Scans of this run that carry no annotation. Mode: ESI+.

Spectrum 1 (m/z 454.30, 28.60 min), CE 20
- 155.02 100
- 263.24 48
- 337.28 96
- 339.30 74
- 341.31 43
- 417.25 61
- 419.27 82

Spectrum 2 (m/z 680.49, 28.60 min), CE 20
- 607.40 25
- 663.46 100
- 664.47 59

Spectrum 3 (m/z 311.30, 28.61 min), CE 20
- 91.06 77
- 311.21 100

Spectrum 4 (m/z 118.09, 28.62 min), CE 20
- 72.08 100

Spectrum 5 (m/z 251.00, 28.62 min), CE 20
- 196.97 72
- 223.98 100
- 241.99 78
- 250.99 51

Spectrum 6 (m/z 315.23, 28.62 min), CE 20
- 91.06 88
- 315.24 100

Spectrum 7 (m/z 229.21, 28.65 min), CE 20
- 67.06 44
- 83.09 69
- 95.09 100
- 109.11 48
- 175.15 36

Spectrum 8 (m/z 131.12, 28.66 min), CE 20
- 73.07 100
- 86.10 42

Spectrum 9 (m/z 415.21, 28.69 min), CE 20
- 119.09 100

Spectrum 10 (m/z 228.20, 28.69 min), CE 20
- 81.07 47
- 95.09 100
- 109.11 53
- 175.15 36

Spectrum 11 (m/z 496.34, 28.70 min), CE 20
- 104.11 55
- 184.08 50
- 496.35 100

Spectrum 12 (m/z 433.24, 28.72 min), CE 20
- 119.09 100
- 135.08 67

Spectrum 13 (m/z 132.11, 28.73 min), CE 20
- 73.07 100
- 86.10 56

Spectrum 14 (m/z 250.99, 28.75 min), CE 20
- 196.97 65
- 223.98 100
- 241.99 67
- 250.99 50

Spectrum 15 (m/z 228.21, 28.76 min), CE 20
- 67.06 56
- 81.07 84
- 95.09 100
- 109.11 57

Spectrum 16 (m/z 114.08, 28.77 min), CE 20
- 114.07 100

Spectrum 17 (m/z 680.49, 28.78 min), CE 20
- 607.40 26
- 663.46 100
- 664.47 74

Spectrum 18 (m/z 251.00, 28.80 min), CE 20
- 196.97 55
- 223.98 87
- 241.99 100

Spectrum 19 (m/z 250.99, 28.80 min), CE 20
- 196.97 76
- 223.98 100
- 241.99 98
- 250.99 60

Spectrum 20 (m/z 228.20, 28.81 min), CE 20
- 67.06 38
- 81.07 42
- 95.09 100
- 109.11 44

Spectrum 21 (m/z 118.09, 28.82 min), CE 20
- 72.08 100

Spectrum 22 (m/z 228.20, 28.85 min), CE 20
- 67.06 51
- 81.07 45
- 95.09 100

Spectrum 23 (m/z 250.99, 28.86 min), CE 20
- 196.97 74
- 223.98 100
- 241.99 86

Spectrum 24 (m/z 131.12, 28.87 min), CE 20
- 73.07 100
- 86.10 68

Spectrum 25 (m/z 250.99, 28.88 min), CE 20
- 196.97 72
- 223.98 91
- 241.99 100
- 251.00 81

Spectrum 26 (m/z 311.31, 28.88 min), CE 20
- 91.06 100
- 311.21 80

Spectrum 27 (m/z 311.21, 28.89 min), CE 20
- 91.06 100
- 311.21 80

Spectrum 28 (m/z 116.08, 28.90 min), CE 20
- 72.08 100

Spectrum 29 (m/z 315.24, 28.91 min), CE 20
- 91.06 92
- 315.24 100

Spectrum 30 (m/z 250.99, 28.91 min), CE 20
- 223.98 78
- 241.99 100
- 250.99 37

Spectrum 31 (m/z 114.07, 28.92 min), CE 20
- 114.07 100

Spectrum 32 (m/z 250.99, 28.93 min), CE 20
- 196.97 63
- 223.98 100
- 241.99 59

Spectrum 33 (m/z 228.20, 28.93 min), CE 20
- 69.07 46
- 81.07 47
- 83.09 62
- 95.09 100
- 109.11 49

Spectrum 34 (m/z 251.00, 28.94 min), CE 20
- 196.97 62
- 223.98 94
- 241.99 100
- 250.99 65

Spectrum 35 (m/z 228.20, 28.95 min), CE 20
- 81.07 70
- 95.09 93
- 109.11 100

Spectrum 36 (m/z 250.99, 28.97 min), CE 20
- 196.97 51
- 223.98 92
- 241.99 100
- 251.00 67

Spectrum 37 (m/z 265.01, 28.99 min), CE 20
- 223.98 62
- 241.99 44
- 250.99 100
- 251.99 34

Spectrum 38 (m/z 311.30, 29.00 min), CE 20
- 91.06 100
- 311.20 93

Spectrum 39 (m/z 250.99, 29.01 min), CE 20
- 196.97 70
- 223.98 100
- 241.99 76

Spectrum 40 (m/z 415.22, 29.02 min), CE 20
- 119.09 100

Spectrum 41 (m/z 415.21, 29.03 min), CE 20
- 119.09 100

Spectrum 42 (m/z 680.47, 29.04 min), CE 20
- 663.46 100
- 664.47 44
- 665.47 18

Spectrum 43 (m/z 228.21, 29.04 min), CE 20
- 67.06 40
- 81.07 38
- 95.09 100
- 109.11 48

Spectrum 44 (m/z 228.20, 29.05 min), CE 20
- 81.07 35
- 95.09 100
- 109.11 38

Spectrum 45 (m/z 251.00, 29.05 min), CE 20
- 223.98 100
- 242.00 68

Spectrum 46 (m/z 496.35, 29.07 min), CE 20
- 104.11 49
- 184.08 44
- 496.35 100

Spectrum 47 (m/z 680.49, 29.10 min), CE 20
- 607.40 20
- 663.46 100
- 664.47 40

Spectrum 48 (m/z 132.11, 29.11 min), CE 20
- 73.07 100

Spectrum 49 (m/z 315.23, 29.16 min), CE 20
- 91.06 100
- 149.03 42
- 315.24 69

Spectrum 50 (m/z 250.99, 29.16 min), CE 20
- 196.97 41
- 223.98 100
- 241.99 89
- 250.99 50

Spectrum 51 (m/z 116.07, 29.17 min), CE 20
- 72.08 100

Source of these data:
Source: Homo sapiens
Instrument: Bruker Impact II QqTOF
Sample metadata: material: serum; method: HILIC; SeQuant ZIC-pHILIC Column; Bruker Impact II QqTOF; clinical group: compensated NAFLD-related cirrhosis; chromatography: HILIC; SeQuant ZIC-pHILIC Column
Data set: Cirrhosis-related metabolomics study
